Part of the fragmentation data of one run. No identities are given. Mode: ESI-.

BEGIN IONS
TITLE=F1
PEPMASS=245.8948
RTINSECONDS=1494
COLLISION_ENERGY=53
51.2953 1
51.8533 2
57.9304 2
61.9883 100
62.4090 2
66.4866 1
74.5314 2
86.8162 2
89.5037 2
135.9498 2
END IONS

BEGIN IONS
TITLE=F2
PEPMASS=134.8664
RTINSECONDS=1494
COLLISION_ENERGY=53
65.0146 47
65.0174 7
66.0098 14
89.0251 21
91.9897 10
92.0262 100
134.8670 50
END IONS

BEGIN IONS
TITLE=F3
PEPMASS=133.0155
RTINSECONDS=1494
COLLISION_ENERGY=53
68.9958 100
71.0904 16
91.9911 28
END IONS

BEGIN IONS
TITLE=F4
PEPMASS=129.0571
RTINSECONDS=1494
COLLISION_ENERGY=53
60.9836 21
84.9395 22
84.9440 100
91.9908 40
END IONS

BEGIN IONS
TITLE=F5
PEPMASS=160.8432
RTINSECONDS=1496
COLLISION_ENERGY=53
52.7195 2
72.3971 3
100.1602 3
133.7523 2
160.8434 100
END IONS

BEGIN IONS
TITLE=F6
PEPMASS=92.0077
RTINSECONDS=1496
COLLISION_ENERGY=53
52.4744 80
66.0741 76
72.6132 87
80.5759 100
END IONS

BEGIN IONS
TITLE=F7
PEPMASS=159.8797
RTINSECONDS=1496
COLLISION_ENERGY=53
61.9883 54
99.0519 11
141.8694 100
159.8803 71
END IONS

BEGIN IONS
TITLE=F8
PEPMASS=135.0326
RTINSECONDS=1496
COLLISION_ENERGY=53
65.0146 41
66.0099 23
70.0588 8
75.0763 11
89.0253 32
91.9912 16
92.0264 100
135.0328 90
END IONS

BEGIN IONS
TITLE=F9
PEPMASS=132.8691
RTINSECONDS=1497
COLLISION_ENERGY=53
63.0662 11
68.0327 12
68.9960 59
132.8695 100
END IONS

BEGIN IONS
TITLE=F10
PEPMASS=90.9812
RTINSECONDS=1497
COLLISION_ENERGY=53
50.6506 69
54.0574 90
54.0601 100
END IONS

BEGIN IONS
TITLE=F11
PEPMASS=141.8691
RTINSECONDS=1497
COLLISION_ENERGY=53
53.8256 63
60.3828 64
62.4689 70
77.6697 75
91.9937 100
111.9407 71
END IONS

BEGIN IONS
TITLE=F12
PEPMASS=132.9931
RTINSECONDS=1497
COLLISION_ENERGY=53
68.9959 100
71.0141 19
115.0050 26
END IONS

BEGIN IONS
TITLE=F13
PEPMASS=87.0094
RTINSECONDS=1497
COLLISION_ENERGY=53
77.3623 78
80.1941 86
87.0095 100
END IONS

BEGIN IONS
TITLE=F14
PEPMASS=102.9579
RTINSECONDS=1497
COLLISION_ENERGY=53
51.9249 98
52.8900 85
53.5774 75
53.9849 74
55.7914 74
59.0141 81
61.3634 86
64.5005 95
77.2462 89
77.7462 100
END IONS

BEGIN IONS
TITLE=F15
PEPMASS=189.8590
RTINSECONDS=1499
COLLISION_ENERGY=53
61.9883 100
63.9928 1
143.8666 67
161.8771 43
189.8592 9
END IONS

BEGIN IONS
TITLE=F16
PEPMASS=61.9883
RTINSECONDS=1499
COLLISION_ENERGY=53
61.9884 100
END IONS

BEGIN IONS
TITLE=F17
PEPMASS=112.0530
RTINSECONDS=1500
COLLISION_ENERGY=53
57.3187 5
68.9926 5
90.6732 5
91.9903 7
96.7322 5
112.0532 100
END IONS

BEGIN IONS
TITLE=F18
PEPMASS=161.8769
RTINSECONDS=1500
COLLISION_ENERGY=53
50.9083 13
91.9897 29
143.8663 100
161.8769 58
END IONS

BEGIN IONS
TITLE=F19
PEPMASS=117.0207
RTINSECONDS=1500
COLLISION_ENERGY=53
51.1890 15
73.0297 100
79.2293 14
80.3898 15
99.9268 22
END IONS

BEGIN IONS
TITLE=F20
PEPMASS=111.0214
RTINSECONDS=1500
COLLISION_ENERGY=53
54.5540 31
73.9581 30
91.6494 36
111.0217 100
END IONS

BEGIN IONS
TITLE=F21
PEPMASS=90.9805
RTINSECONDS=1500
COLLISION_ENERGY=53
50.8230 65
52.7807 79
56.7817 76
77.1533 100
84.2547 81
87.3279 87
87.3598 82
END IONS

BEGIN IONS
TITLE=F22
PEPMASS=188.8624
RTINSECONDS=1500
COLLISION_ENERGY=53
61.9883 100
91.9902 10
124.8929 15
142.8697 18
160.8810 14
END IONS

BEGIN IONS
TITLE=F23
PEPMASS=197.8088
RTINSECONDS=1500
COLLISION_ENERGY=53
61.9883 100
68.9960 11
91.9900 14
195.0617 8
END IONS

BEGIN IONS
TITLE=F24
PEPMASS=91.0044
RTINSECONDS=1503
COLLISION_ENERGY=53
57.4417 75
58.0608 95
61.3443 80
63.1937 100
END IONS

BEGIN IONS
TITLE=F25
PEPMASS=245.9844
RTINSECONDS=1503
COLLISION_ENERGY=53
51.1403 1
61.9883 100
68.5938 1
70.5311 1
80.8613 1
85.3688 1
91.9895 2
137.2923 2
137.5641 1
END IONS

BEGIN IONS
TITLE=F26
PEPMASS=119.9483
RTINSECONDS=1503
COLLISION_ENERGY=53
56.0376 3
61.9884 100
64.0020 3
82.9692 3
91.9883 3
91.9932 6
102.8808 3
END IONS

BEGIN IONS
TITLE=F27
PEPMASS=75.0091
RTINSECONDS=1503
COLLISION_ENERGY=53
57.4629 10
59.8355 10
75.0091 100
END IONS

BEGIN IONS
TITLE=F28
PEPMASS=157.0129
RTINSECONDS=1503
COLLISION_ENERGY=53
58.7188 37
62.1645 45
65.9178 36
85.5772 45
89.0252 100
91.9896 47
92.4702 39
114.3980 38
END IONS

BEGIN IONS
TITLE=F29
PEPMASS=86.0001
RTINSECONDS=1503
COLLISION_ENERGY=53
56.8471 31
62.7128 28
68.0290 32
86.0002 100
END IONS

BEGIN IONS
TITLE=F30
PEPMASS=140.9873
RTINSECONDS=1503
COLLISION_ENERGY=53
72.5272 52
81.5971 52
81.6312 51
91.9909 100
99.6107 51
112.2507 61
122.8741 55
END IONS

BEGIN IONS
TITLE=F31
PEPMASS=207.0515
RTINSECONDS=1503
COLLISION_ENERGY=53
61.9882 100
91.9891 71
91.9941 39
104.4840 34
139.5471 41
174.3463 47
END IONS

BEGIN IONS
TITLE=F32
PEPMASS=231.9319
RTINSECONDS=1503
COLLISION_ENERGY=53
61.9883 100
91.9911 13
99.9269 19
158.0414 9
END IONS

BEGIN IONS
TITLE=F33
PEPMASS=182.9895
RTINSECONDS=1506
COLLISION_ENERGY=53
68.9958 100
112.9869 24
END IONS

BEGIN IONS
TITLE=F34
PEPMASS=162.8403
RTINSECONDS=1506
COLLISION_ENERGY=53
51.0448 2
61.9883 14
68.9470 2
91.9898 4
162.8406 100
END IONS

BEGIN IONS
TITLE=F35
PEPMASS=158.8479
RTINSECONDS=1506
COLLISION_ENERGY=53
61.6219 49
72.2910 49
77.4189 43
91.9889 70
91.9936 91
108.3862 53
109.7326 54
158.8482 100
END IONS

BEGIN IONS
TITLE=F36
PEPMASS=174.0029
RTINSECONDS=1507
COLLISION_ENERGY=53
51.9439 9
61.9883 100
87.9011 9
91.9087 10
END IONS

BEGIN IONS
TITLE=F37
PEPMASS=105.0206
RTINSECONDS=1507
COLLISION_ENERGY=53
59.0139 100
70.0033 11
75.0045 13
87.9381 13
END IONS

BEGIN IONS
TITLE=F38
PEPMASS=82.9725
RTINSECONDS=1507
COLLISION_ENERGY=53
52.6505 70
56.2287 78
74.5934 100
END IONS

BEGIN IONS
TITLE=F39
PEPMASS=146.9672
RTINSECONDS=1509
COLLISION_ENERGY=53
61.9884 100
END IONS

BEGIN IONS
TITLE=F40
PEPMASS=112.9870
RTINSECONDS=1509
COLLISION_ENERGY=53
68.9958 100
91.9925 1
104.8627 1
112.9873 3
END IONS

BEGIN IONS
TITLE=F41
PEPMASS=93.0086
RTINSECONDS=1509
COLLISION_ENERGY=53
65.0145 99
70.9699 73
84.0400 84
93.0102 100
END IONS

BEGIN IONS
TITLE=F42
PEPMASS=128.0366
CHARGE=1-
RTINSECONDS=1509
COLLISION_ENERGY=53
66.2133 10
78.7177 11
81.1223 10
91.9942 12
96.4003 11
126.3873 11
128.0367 100
END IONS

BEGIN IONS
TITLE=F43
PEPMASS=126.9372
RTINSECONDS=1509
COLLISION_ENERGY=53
59.4512 10
59.7468 10
82.9466 100
END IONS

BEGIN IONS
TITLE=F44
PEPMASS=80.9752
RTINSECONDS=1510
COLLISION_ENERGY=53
58.4220 98
67.6637 100
79.4409 97
END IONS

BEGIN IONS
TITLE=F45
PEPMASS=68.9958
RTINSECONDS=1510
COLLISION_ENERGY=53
53.8605 100
END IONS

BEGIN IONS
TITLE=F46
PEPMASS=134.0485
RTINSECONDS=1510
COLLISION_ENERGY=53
91.9903 37
92.0259 21
107.0378 42
114.0532 20
134.0486 100
END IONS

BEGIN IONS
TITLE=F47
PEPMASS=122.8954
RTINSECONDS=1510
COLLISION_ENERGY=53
57.0845 69
68.1820 76
70.9874 85
71.1898 76
76.1824 69
91.9906 100
END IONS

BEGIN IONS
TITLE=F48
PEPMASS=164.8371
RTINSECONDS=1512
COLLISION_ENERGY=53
78.9595 10
91.9894 15
161.8488 9
164.8373 100
END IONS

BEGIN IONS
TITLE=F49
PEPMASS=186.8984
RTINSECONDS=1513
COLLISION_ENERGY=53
56.9183 4
61.9883 100
122.8957 38
186.8986 10
END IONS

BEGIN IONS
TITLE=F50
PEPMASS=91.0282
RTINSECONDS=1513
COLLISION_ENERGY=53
61.0139 86
75.0864 100
79.0595 95
84.0355 96
END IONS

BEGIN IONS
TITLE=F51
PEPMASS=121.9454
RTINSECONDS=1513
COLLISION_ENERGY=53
61.9884 100
91.9934 18
95.0358 10
101.9866 9
END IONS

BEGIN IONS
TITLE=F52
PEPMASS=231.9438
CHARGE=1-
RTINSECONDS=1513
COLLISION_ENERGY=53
61.9883 100
68.9345 6
82.9534 6
99.9270 15
127.0080 7
END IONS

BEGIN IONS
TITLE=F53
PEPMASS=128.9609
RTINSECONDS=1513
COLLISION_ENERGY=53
50.5540 14
72.4671 15
84.9438 100
91.9920 26
END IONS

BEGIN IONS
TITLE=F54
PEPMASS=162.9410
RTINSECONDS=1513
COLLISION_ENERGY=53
56.4233 14
61.9883 100
66.4233 18
75.7957 17
91.9920 41
END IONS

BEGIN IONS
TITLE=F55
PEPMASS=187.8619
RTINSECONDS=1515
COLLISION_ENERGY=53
61.9884 100
141.8695 60
159.8801 41
187.8623 6
END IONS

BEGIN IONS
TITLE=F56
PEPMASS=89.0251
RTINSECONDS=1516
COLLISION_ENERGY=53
71.0140 2
75.0435 2
87.0097 2
89.0252 100
END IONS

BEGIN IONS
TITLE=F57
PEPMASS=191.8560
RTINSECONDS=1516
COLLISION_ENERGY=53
61.9883 100
91.9926 5
109.0412 4
145.8636 47
163.8741 33
END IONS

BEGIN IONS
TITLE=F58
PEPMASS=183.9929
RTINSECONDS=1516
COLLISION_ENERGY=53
53.0450 7
57.9756 21
68.9959 100
69.9993 45
79.0930 7
91.9917 9
112.9871 17
113.9903 21
119.9071 8
END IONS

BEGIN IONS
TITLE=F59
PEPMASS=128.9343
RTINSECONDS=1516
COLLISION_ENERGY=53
60.5514 17
63.2097 19
70.0922 18
84.9436 100
91.9897 29
109.2396 21
109.3972 21
122.6056 20
END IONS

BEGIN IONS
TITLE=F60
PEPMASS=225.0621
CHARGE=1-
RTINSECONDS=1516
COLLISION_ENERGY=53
50.8963 21
56.0438 25
61.9884 100
87.9261 81
104.9296 75
END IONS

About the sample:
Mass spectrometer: Thermo Q Exactive Orbitrap
Run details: run type: pooled QC; material: Duodenum; chromatography: HILIC; Merck SeQuant ZIC-HILIC (150 x 2.1 mm, 5 µm); treatment group: Quality Control
Title: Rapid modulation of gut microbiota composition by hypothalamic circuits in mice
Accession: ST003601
